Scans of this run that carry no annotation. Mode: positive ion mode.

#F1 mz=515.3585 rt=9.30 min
84.0434: 69, 106.0829: 94, 156.1366: 61, 176.9606: 61
203.1768: 69, 268.3105: 88, 270.2460: 69, 292.1173: 61
296.0872: 75, 408.1754: 88, 455.2664: 61, 470.0346: 83
503.0805: 61, 512.4972: 94, 513.3340: 97, 513.3948: 77
513.5103: 99, 515.3594: 1000

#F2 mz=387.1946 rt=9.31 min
81.0323: 54, 91.0546: 47, 228.1790: 45, 233.1831: 60
242.0822: 49, 249.1032: 47, 283.1517: 79, 284.9058: 58
327.0532: 58, 335.2188: 81, 340.3513: 47, 341.1968: 92
371.2318: 51, 372.2260: 47, 385.1938: 64, 385.2583: 311
385.3488: 90, 387.1978: 1000

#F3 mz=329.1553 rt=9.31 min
174.9931: 60, 181.0473: 82, 194.1464: 62, 231.0709: 62
246.0438: 68, 283.2836: 88, 310.0173: 51, 310.3047: 134
327.1436: 94, 327.2749: 45, 327.3784: 97, 329.1571: 1000

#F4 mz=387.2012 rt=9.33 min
94.0729: 72, 163.1116: 57, 170.0297: 49, 206.1955: 59
237.1487: 54, 255.1189: 96, 269.8686: 47, 283.3248: 59
341.1919: 49, 368.2791: 44, 368.9653: 47, 371.2136: 59
385.1818: 54, 385.2238: 67, 385.2577: 420, 385.2949: 175
387.1982: 1000

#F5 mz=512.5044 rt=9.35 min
124.0888: 112, 133.0913: 243, 207.1217: 112, 208.2066: 135
237.2413: 98, 252.2650: 223, 270.2758: 1000, 282.2873: 95
283.1772: 115, 343.1256: 91, 468.4262: 132, 492.4933: 135
494.2681: 105, 494.4958: 628, 495.3942: 108, 495.4964: 311
510.4338: 98, 512.5117: 500

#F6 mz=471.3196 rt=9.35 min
134.0239: 667, 143.0540: 590, 153.0014: 641, 171.1373: 820
184.8943: 641, 215.0242: 846, 217.1383: 590, 231.1134: 641
245.1083: 718, 346.2078: 897, 408.2626: 744, 409.2298: 667
413.3355: 641, 435.2195: 641, 452.3170: 538, 468.3290: 667
468.4316: 538, 469.2310: 1000

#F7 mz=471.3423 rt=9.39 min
85.1014: 525, 133.0265: 1000, 171.0104: 426, 215.0860: 344
219.1399: 688, 225.0446: 344, 251.0407: 344, 283.1763: 492
289.1389: 426, 326.2119: 574, 356.2399: 557, 425.8036: 377
468.2597: 377, 468.3936: 541, 468.5506: 361, 469.3147: 508
469.3467: 525, 469.4175: 508

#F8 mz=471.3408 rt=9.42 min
89.0605: 20, 104.9923: 104, 129.0506: 22, 147.1039: 27
184.0931: 19, 227.2028: 17, 399.0319: 18, 407.2085: 19
407.9430: 15, 411.3104: 31, 412.3171: 22, 423.3268: 24
468.2934: 18, 468.3240: 34, 468.5357: 16, 469.2263: 31
469.3564: 45, 471.3394: 1000

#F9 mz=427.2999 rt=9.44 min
85.0986: 69, 95.0870: 45, 135.0798: 49, 139.0750: 58
143.1291: 42, 159.1169: 31, 243.0564: 38, 284.2894: 36
287.2806: 51, 291.1872: 38, 311.2896: 47, 373.3077: 33
376.8299: 47, 384.2355: 33, 424.3506: 43, 425.1864: 58
425.3581: 45, 427.3033: 1000

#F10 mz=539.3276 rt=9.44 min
104.9967: 158, 251.2656: 117, 252.2682: 132, 256.2563: 148
270.2766: 183, 281.2920: 202, 282.2798: 1000, 283.2854: 233
299.3121: 158, 355.0648: 126, 471.3410: 710, 472.3458: 177
480.3402: 107, 524.5042: 117, 537.2467: 230, 537.5347: 410
537.5741: 173, 539.3278: 202

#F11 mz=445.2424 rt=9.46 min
118.9614: 34, 119.0948: 49, 175.1493: 36, 179.0730: 60
379.3902: 47, 397.2980: 40, 399.2364: 196, 427.3572: 43
431.0736: 36, 443.1464: 32, 443.3316: 292, 445.2394: 1000

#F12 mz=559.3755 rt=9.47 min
87.0412: 109, 124.0864: 164, 266.2345: 64, 266.2855: 133
284.2944: 252, 373.0933: 96, 388.3036: 64, 395.1965: 66
471.3655: 58, 520.5058: 83, 538.5200: 301, 539.5189: 94
556.3827: 133, 556.4406: 88, 556.5316: 355, 557.3622: 81
557.5290: 274, 559.3741: 1000

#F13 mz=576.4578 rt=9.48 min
123.1150: 91, 149.1336: 72, 157.1219: 69, 270.9597: 69
281.2572: 111, 310.3128: 78, 334.2406: 72, 357.3096: 82
409.1724: 91, 452.7331: 101, 506.3579: 72, 510.4755: 95
522.5984: 108, 573.3594: 356, 573.3993: 147, 573.4830: 98
574.4006: 154, 576.4528: 1000

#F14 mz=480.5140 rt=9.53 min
87.0427: 111, 124.9384: 44, 140.9011: 53, 147.0527: 53
190.8985: 56, 226.1803: 60, 228.2356: 53, 257.2711: 109
297.0833: 49, 301.1530: 70, 311.2993: 53, 369.6672: 79
420.2427: 58, 425.8175: 51, 433.3706: 88, 435.3549: 74
437.3553: 56, 480.5168: 1000

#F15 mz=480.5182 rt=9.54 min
87.0491: 197, 90.9770: 66, 98.9843: 109, 99.0800: 93
127.0733: 74, 180.0632: 66, 186.8884: 66, 228.2408: 98
239.9139: 98, 242.1572: 93, 256.2702: 90, 303.1668: 109
312.0964: 63, 359.2186: 63, 422.7177: 68, 435.3283: 68
478.3064: 85, 480.5138: 1000

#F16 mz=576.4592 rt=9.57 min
112.0398: 96, 124.0782: 106, 135.0822: 131, 153.0495: 90
191.1022: 87, 199.1143: 138, 203.1215: 83, 319.2033: 83
334.2355: 106, 479.2123: 109, 485.3175: 90, 485.3512: 112
527.3419: 103, 529.2650: 80, 573.3630: 564, 573.4000: 221
574.3724: 189, 576.4634: 1000

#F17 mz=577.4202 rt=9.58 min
87.0458: 275, 248.8759: 84, 277.2198: 97, 293.2967: 81
299.2948: 97, 337.8456: 81, 342.7480: 87, 407.4716: 84
417.2465: 97, 437.2093: 104, 501.3228: 84, 517.4278: 110
573.3514: 123, 574.3851: 168, 574.4424: 110, 574.5206: 81
575.4031: 527, 577.4172: 1000

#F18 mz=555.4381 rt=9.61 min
87.0452: 139, 133.0833: 109, 203.1321: 98, 216.9225: 73
233.1671: 48, 235.1615: 51, 284.8166: 62, 285.0102: 69
310.2908: 50, 355.0705: 59, 372.1279: 59, 418.9880: 53
451.0218: 55, 488.8517: 53, 552.6334: 97, 553.3491: 265
553.8607: 64, 555.4356: 1000

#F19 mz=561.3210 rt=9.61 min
126.0676: 95, 227.0199: 78, 233.1723: 56, 282.2763: 162
309.3151: 104, 310.3128: 287, 350.1383: 69, 400.2436: 78
404.1981: 58, 437.2018: 58, 457.2715: 86, 513.3892: 63
515.1636: 65, 515.3145: 63, 516.3193: 71, 559.3801: 806
559.5170: 363, 561.3246: 1000

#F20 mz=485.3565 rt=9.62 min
133.0248: 141, 181.1611: 74, 210.1254: 157, 232.1666: 66
265.2500: 105, 266.2578: 72, 282.8122: 88, 311.2958: 77
313.2732: 91, 331.1845: 66, 398.0914: 69, 449.3649: 102
465.3497: 72, 482.3473: 80, 482.5360: 88, 483.1390: 85
483.3683: 135, 485.3584: 1000

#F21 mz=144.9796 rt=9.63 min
121.9657: 1000, 122.9711: 24, 131.9614: 249, 144.9808: 192

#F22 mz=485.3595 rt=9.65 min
89.0615: 43, 119.0079: 130, 122.0667: 40, 129.0881: 40
133.0225: 36, 148.9348: 37, 183.1753: 40, 237.2235: 37
238.1083: 47, 247.2271: 43, 248.2377: 51, 265.2565: 56
281.6931: 42, 282.3309: 36, 305.1829: 59, 429.3338: 37
483.2479: 43, 485.3551: 1000

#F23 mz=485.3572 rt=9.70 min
89.0612: 74, 104.9922: 308, 119.0082: 108, 197.1133: 74
229.2205: 54, 252.8757: 64, 293.2348: 92, 358.3389: 72
397.4368: 59, 419.9848: 59, 425.3403: 97, 448.1130: 110
482.0447: 54, 482.2043: 90, 482.2815: 67, 483.4060: 44
483.4365: 90, 485.3629: 1000

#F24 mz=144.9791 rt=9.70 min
121.9654: 1000, 131.9616: 240, 144.9813: 179

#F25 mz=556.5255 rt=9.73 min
87.0416: 791, 113.1329: 273, 145.0858: 291, 262.1649: 300
284.2874: 436, 371.1139: 345, 373.0691: 309, 468.0946: 273
485.3246: 282, 490.5157: 309, 494.5638: 354, 515.3195: 582
520.5159: 309, 553.3414: 655, 553.3808: 600, 553.8562: 364
554.3533: 473, 554.4199: 1000

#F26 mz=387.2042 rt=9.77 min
80.9429: 102, 106.9647: 134, 121.0639: 177, 133.0844: 172
140.9792: 285, 184.8862: 86, 238.9719: 151, 281.0361: 108
319.0673: 113, 322.3198: 145, 339.3427: 108, 341.1924: 737
385.1839: 124, 385.2191: 134, 385.2608: 1000

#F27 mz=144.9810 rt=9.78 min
121.9653: 1000, 131.9592: 121, 144.9804: 320

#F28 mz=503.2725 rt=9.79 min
101.0696: 394, 121.0270: 268, 165.9222: 606, 170.0328: 479
198.0150: 451, 278.2105: 282, 291.8194: 296, 297.2027: 324
336.9800: 310, 354.2296: 296, 393.2166: 507, 437.2011: 465
438.1818: 408, 457.1928: 380, 457.2914: 338, 487.2579: 282
501.1474: 296, 501.3243: 1000

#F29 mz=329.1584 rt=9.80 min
90.9763: 195, 106.0415: 61, 123.0803: 41, 156.9665: 51
158.9612: 43, 162.9054: 57, 208.2098: 51, 225.1091: 51
283.1544: 69, 284.1613: 83, 286.3055: 41, 310.3114: 47
311.3106: 45, 327.1422: 39, 327.1991: 61, 327.3552: 53
329.1573: 1000

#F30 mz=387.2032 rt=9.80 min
89.0623: 35, 101.0727: 29, 153.1637: 37, 184.9831: 48
283.1434: 62, 307.1879: 57, 320.9657: 28, 322.1985: 28
341.1763: 32, 385.1761: 40, 385.2570: 260, 385.3358: 23
387.1997: 1000

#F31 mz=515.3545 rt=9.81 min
190.9048: 52, 224.0319: 66, 225.1827: 60, 230.2135: 112
256.2681: 68, 277.2547: 37, 285.2840: 46, 311.2924: 50
334.2929: 83, 402.8296: 42, 427.2376: 37, 471.2890: 54
476.9691: 52, 498.3404: 56, 512.5002: 158, 513.3473: 81
513.4073: 52, 515.3557: 1000

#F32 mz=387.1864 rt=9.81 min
95.0820: 347, 162.9925: 162, 218.9189: 92, 223.0579: 98
225.0385: 104, 239.2352: 133, 253.1425: 145, 283.1562: 237
298.3455: 127, 338.3410: 133, 339.3347: 127, 341.1915: 497
342.2067: 150, 367.3620: 139, 371.2219: 104, 385.0317: 225
385.2618: 1000

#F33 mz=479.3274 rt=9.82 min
90.9746: 59, 98.9829: 216, 117.0004: 67, 134.0656: 64
175.0312: 70, 189.0656: 64, 193.1921: 67, 264.2311: 64
268.2550: 73, 282.2469: 70, 361.1458: 106, 363.1512: 70
405.2448: 101, 420.2214: 78, 435.0105: 70, 475.1644: 59
477.1985: 87, 479.3226: 1000

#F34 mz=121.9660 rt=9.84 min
80.9401: 54, 105.0693: 89, 121.9657: 1000

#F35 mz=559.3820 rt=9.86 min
87.0439: 52, 88.0543: 65, 158.0943: 63, 205.1031: 52
226.9525: 59, 261.1629: 63, 297.0762: 69, 322.9561: 57
369.2294: 63, 373.1100: 50, 485.4711: 61, 500.3727: 103
515.3335: 122, 531.4716: 48, 556.4363: 54, 557.3167: 54
557.4092: 65, 559.3826: 1000

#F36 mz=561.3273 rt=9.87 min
125.1261: 50, 140.0460: 41, 226.9292: 49, 275.1133: 47
282.2767: 67, 302.9091: 50, 310.3083: 38, 327.3347: 52
394.8822: 56, 457.2716: 73, 499.3735: 47, 515.3245: 99
539.0106: 41, 558.8440: 41, 559.3802: 1000, 559.4428: 82
559.5173: 266, 561.3225: 820

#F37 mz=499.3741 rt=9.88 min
87.0432: 125, 133.0238: 352, 147.0403: 49, 184.8934: 77
199.1681: 52, 203.1296: 49, 261.1648: 46, 285.9837: 47
409.1169: 66, 409.1638: 39, 411.3135: 60, 445.3100: 44
457.2396: 57, 457.3120: 41, 495.5593: 43, 497.2327: 58
497.3298: 104, 499.3720: 1000

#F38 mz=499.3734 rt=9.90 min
85.0263: 30, 87.0448: 115, 133.0224: 241, 133.0856: 41
175.1495: 35, 332.0042: 39, 366.2198: 35, 377.1907: 35
411.3203: 63, 449.0077: 33, 457.2815: 38, 483.4348: 39
496.2860: 46, 496.5653: 110, 496.8245: 31, 497.1875: 34
497.2274: 41, 499.3732: 1000

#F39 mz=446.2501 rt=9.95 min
149.0253: 152, 177.1027: 206, 206.0949: 188, 250.1888: 200
342.1965: 127, 353.2258: 139, 387.2376: 152, 399.1261: 103
399.2224: 152, 400.2425: 242, 401.2478: 121, 443.2960: 164
443.3304: 509, 443.7388: 176, 444.2453: 145, 444.3454: 212
446.2484: 1000

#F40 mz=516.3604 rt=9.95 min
158.1171: 111, 177.1074: 135, 223.0915: 82, 225.8575: 111
285.0734: 145, 288.0929: 92, 346.1673: 101, 351.2623: 101
417.0325: 97, 427.2751: 130, 448.9832: 121, 453.1369: 130
455.2094: 164, 469.3171: 106, 479.3270: 217, 513.4980: 101
514.3948: 111, 516.3546: 1000

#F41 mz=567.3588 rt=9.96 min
99.0808: 107, 149.1022: 107, 157.1218: 128, 208.2046: 104
215.1640: 97, 231.0038: 128, 299.3051: 145, 310.3123: 381
312.9770: 104, 465.3808: 100, 499.3239: 163, 499.3723: 1000
500.3923: 353, 563.5074: 138, 564.3640: 100, 564.3965: 135
565.5678: 419, 567.3642: 363

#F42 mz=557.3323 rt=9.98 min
87.0435: 881, 89.0576: 390, 165.0377: 508, 208.0311: 508
226.9474: 407, 299.0609: 830, 300.0332: 441, 333.1906: 407
356.2204: 678, 371.0987: 644, 457.2818: 441, 473.2659: 559
499.3585: 729, 499.3923: 1000, 500.3794: 458, 515.3195: 678
540.1860: 458, 555.4220: 729

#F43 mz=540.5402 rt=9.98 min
87.0339: 120, 87.0470: 172, 274.2809: 134, 282.2777: 1000
283.2801: 165, 299.3059: 237, 300.3081: 148, 373.3712: 127
398.9774: 113, 480.3218: 189, 522.5177: 144, 523.5459: 237
537.5185: 120, 537.5438: 158, 538.3483: 113, 538.5422: 124
538.8389: 179, 540.5349: 945

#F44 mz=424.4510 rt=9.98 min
90.9786: 185, 187.0615: 175, 189.1143: 90, 195.1287: 185
235.1312: 95, 239.1413: 95, 355.1693: 138, 360.2138: 138
363.4268: 90, 422.1133: 185, 422.2182: 101, 422.4366: 85
424.4546: 1000

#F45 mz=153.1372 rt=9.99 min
152.0454: 46, 152.0867: 81, 152.1165: 66, 153.0838: 81
153.1375: 1000

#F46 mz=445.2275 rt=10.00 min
87.0355: 118, 140.9643: 109, 158.9605: 127, 167.0374: 82
184.8866: 105, 209.1042: 91, 222.9780: 132, 264.9068: 95
341.2002: 136, 346.9756: 95, 371.1679: 145, 383.0835: 105
397.0027: 191, 399.2322: 182, 442.3569: 109, 442.4355: 123
443.2927: 441, 443.3358: 1000

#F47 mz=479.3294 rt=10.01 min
80.9471: 87, 98.9832: 178, 120.9984: 71, 140.0657: 120
175.9555: 52, 184.8927: 74, 243.9487: 96, 256.2667: 82
268.1441: 82, 309.1329: 55, 310.7944: 57, 314.1255: 66
345.2388: 71, 351.1711: 60, 476.3151: 142, 476.4277: 66
476.4603: 60, 479.3238: 1000

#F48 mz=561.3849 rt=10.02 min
189.1665: 52, 195.0434: 48, 226.9524: 128, 272.9951: 72
281.2901: 65, 282.2805: 69, 310.3163: 113, 330.8390: 58
397.2052: 52, 457.2672: 71, 515.3209: 149, 516.3195: 95
559.3035: 69, 559.3795: 1000, 559.5211: 312, 559.8309: 69
559.8759: 87, 561.3906: 245

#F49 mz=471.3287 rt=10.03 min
90.9735: 52, 96.9200: 34, 97.0984: 63, 204.1335: 39
230.2428: 34, 266.9274: 52, 269.0013: 43, 285.2471: 48
297.1640: 39, 304.9831: 39, 322.2343: 39, 400.8970: 43
426.3083: 41, 427.2842: 39, 443.3045: 45, 468.3530: 41
469.2446: 88, 471.3297: 1000

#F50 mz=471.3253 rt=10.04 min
80.9473: 38, 87.0425: 31, 89.0564: 45, 233.0806: 35
303.1081: 28, 332.9782: 35, 382.1082: 47, 408.2339: 26
468.2171: 48, 468.2589: 32, 468.3945: 57, 468.4173: 69
468.5303: 26, 469.2327: 29, 469.2802: 35, 469.3701: 37
469.6982: 41, 471.3276: 1000

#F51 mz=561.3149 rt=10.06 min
139.1116: 43, 149.0276: 48, 226.9499: 54, 282.2791: 72
310.3007: 95, 311.3071: 62, 345.0977: 44, 406.9226: 43
413.1667: 44, 478.0037: 49, 482.9609: 43, 515.3245: 137
558.2563: 44, 559.1285: 61, 559.3080: 95, 559.3806: 1000
559.4667: 66, 559.5211: 477

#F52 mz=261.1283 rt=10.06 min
75.0309: 95, 90.9775: 201, 138.0904: 75, 259.1147: 54
261.1286: 1000

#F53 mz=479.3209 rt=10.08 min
80.9465: 118, 98.9844: 312, 109.0680: 104, 266.8804: 76
267.1483: 76, 289.0593: 90, 299.0735: 97, 313.1372: 115
359.2109: 104, 359.2619: 128, 405.7849: 73, 423.2704: 80
435.2129: 87, 436.8795: 76, 476.9490: 69, 477.2420: 66
477.2834: 73, 479.3238: 1000

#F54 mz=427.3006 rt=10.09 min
80.9467: 48, 90.9746: 36, 142.1213: 75, 184.8930: 59
252.8708: 46, 259.9080: 44, 259.9718: 73, 265.2600: 63
339.1553: 42, 358.9488: 36, 361.9338: 38, 381.3018: 59
399.2629: 38, 403.9596: 53, 409.6856: 46, 425.2556: 44
425.4447: 81, 427.3036: 1000

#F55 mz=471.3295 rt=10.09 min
122.9336: 35, 201.1278: 32, 222.9303: 35, 265.9568: 29
295.2153: 42, 303.1285: 27, 380.3095: 45, 400.9620: 40
404.9712: 42, 428.0453: 29, 453.2562: 57, 468.3467: 39
468.4805: 42, 469.2448: 32, 469.3046: 30, 469.3509: 57
471.3307: 1000

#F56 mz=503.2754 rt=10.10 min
133.0902: 200, 176.0333: 376, 187.1573: 423, 216.9221: 235
227.0998: 412, 240.1813: 200, 257.2000: 247, 275.2760: 271
283.0909: 365, 292.1147: 353, 336.9924: 212, 432.2123: 212
435.2425: 200, 436.9806: 235, 437.1941: 318, 457.2737: 1000
458.2834: 282, 501.3648: 400

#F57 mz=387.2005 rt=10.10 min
172.8821: 58, 219.0585: 38, 301.2175: 41, 321.2090: 64
338.1500: 40, 341.1988: 107, 385.1888: 28, 385.2563: 167
385.3105: 31, 387.2001: 1000

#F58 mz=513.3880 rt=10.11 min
82.9470: 104, 133.0874: 116, 147.0406: 429, 206.1110: 96
229.1468: 102, 256.2567: 82, 284.1828: 88, 307.2921: 96
312.1717: 85, 354.9816: 90, 474.7279: 96, 501.2249: 96
510.3959: 164, 511.2331: 110, 511.3276: 189, 511.4024: 240
511.8209: 93, 513.3871: 1000

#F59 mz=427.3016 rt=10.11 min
85.0647: 57, 137.0592: 62, 159.1157: 76, 169.0645: 57
180.8956: 60, 191.9003: 50, 261.0715: 86, 284.1444: 55
358.9214: 48, 358.9831: 50, 360.7689: 76, 383.2234: 62
406.4088: 48, 424.3294: 52, 425.2401: 81, 425.2880: 69
425.3659: 48, 427.3002: 1000

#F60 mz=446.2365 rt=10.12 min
119.0023: 481, 163.1501: 750, 205.1935: 442, 208.8862: 404
255.1541: 404, 257.2722: 346, 279.0776: 346, 341.1959: 384
384.9789: 615, 399.2315: 461, 443.3075: 1000, 444.2324: 384
444.3026: 346

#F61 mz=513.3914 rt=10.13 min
89.0617: 80, 115.0795: 57, 147.0400: 121, 151.0742: 59
211.1253: 55, 238.1510: 64, 274.2740: 103, 331.1882: 55
335.2756: 55, 336.8064: 64, 344.2271: 66, 477.3734: 68
510.2630: 55, 510.3317: 103, 510.3997: 100, 511.3324: 87
511.3671: 64, 513.3879: 1000

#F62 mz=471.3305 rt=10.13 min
111.1161: 57, 133.0830: 55, 138.9113: 34, 185.1323: 36
265.0551: 43, 346.2542: 57, 349.9037: 43, 369.2193: 65
402.9536: 38, 412.9550: 50, 415.2083: 33, 425.2996: 39
443.3320: 33, 465.2217: 38, 468.4195: 45, 469.3132: 103
469.4077: 55, 471.3318: 1000

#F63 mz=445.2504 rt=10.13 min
84.0488: 61, 107.9659: 41, 199.0683: 34, 206.8823: 62
222.9792: 49, 275.0034: 44, 277.9112: 54, 299.1593: 61
341.1969: 33, 353.2256: 34, 361.0228: 31, 377.2933: 67
388.2122: 44, 399.2294: 169, 438.0218: 51, 443.2935: 195
443.3347: 211, 445.2450: 1000

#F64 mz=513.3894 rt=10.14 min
89.0335: 70, 89.0617: 63, 119.0120: 89, 133.0967: 93
147.0389: 268, 243.9420: 77, 251.1214: 82, 284.1706: 77
327.2021: 65, 346.9846: 75, 361.1882: 77, 467.2058: 68
489.7986: 65, 510.3708: 70, 510.4102: 147, 511.2286: 107
511.3914: 138, 513.3928: 1000

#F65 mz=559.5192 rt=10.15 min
82.1171: 107, 87.0490: 137, 88.0478: 107, 206.1373: 113
217.0785: 93, 227.0708: 87, 227.2009: 83, 251.0076: 113
299.1456: 83, 431.0034: 90, 457.2171: 83, 515.3201: 153
524.8227: 90, 537.3569: 80, 557.1561: 83, 557.4047: 190
557.4921: 190, 559.5137: 1000

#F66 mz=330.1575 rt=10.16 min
80.9473: 426, 163.0033: 426, 166.1180: 444, 283.1484: 944
285.1689: 315, 288.3148: 389, 308.9652: 426, 327.2128: 593
330.1551: 1000

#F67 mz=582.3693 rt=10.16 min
90.9753: 106, 99.0877: 109, 109.1023: 83, 115.0785: 106
133.0860: 69, 160.0735: 72, 205.0450: 75, 248.9978: 86
282.2721: 120, 309.2887: 95, 327.2899: 95, 341.3300: 83
513.3908: 143, 535.5198: 80, 559.8793: 92, 574.2590: 97
580.4614: 83, 582.3704: 1000

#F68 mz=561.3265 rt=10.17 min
282.2820: 42, 284.2920: 46, 310.3318: 48, 394.1143: 56
445.2836: 53, 461.3258: 58, 469.3155: 51, 490.4526: 63
493.2258: 44, 497.0135: 49, 517.3276: 71, 559.1415: 97
559.3321: 67, 559.3813: 1000, 559.4510: 72, 559.5126: 349
559.8185: 49, 561.3292: 639

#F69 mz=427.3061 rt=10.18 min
132.9651: 57, 134.0846: 35, 158.9645: 61, 163.1105: 44
167.0705: 35, 172.9767: 39, 177.0893: 63, 204.9155: 55
251.0458: 81, 259.1165: 46, 301.0097: 42, 333.2881: 61
379.2243: 35, 380.2841: 46, 382.2643: 50, 425.2798: 61
427.3050: 1000

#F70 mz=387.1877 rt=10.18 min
216.9251: 249, 283.1604: 188, 316.9800: 99, 327.1475: 183
341.1902: 160, 353.2209: 141, 385.2534: 1000

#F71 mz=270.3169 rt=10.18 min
95.0841: 67, 132.9801: 62, 184.8880: 59, 243.1423: 64
270.3156: 1000

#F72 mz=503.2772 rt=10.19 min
107.9645: 42, 241.0966: 36, 332.8944: 38, 343.1725: 40
346.0807: 59, 399.2386: 68, 399.2997: 52, 400.2340: 61
421.1948: 59, 442.9989: 45, 457.2784: 142, 458.2755: 59
458.9508: 54, 459.2659: 75, 500.3227: 36, 501.2942: 50
501.3376: 191, 503.2809: 1000

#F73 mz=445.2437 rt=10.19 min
90.9771: 46, 105.9864: 43, 225.0035: 55, 325.1805: 67
341.1814: 38, 341.2269: 33, 343.0133: 38, 346.1820: 33
399.2254: 157, 401.2275: 34, 404.9593: 48, 442.2876: 38
443.3034: 250, 443.3290: 208, 445.2421: 1000

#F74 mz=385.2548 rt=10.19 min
139.1099: 134, 164.9066: 144, 175.1295: 88, 217.0776: 93
259.1347: 103, 295.3304: 253, 338.3318: 113, 339.3409: 144
341.1971: 108, 367.2260: 129, 383.2757: 1000, 383.3297: 93
385.2544: 701

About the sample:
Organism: Homo sapiens
Instrument: maXis
Study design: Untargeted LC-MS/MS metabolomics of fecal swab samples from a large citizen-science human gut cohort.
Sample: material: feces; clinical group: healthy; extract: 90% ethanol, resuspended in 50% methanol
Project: AmericanGut3K dataset
